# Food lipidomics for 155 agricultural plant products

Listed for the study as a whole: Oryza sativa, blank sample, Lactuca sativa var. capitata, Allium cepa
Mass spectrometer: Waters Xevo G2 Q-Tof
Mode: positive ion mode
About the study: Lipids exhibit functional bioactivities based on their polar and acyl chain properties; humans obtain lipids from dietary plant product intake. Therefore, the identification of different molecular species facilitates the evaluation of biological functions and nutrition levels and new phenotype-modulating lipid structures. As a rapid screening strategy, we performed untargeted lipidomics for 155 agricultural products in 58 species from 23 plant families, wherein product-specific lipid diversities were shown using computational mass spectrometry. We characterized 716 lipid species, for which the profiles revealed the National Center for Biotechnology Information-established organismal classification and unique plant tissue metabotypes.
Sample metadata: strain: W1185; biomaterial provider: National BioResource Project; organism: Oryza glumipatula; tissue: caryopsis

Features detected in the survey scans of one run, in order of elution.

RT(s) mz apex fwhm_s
436 680.686 7.8e2 5
436 643.563 6.3e2 4
437 171.150 1.4e3 13
437 239.128 7.9e2 3
437 924.749 7.8e2 2
437 157.087 7.0e2 6
437 183.103 9.6e2 24
437 207.158 8.4e2 3
437 371.312 7.9e2 2
437 836.748 7.0e2 2
437 229.140 7.0e2 3
438 713.652 1.3e3 6
438 117.091 6.9e2 15
438 929.788 1.1e3 5
438 255.160 6.3e2 22
438 727.622 1.3e3 2
438 114.091 6.4e2 4
439 1015.766 1.4e3 2
439 867.785 9.9e2 6
439 877.775 6.5e2 3
439 714.659 6.3e2 3
439 155.108 1.1e3 22
439 449.338 1.0e3 3
439 185.118 8.1e2 10
440 141.092 8.1e2 12
440 235.140 7.9e2 3
440 901.531 1.2e3 3
440 881.750 7.0e2 3
441 795.623 1.4e3 4
441 818.623 1.1e3 4
441 933.815 8.8e2 4
441 818.591 1.1e3 6
441 103.112 9.1e2 5
441 239.135 7.5e2 4
442 897.747 1.6e3 7
442 1036.824 1.5e3 7
442 866.753 1.0e3 7
442 906.788 6.5e2 5
442 876.744 6.3e2 5
443 941.763 1.4e3 5
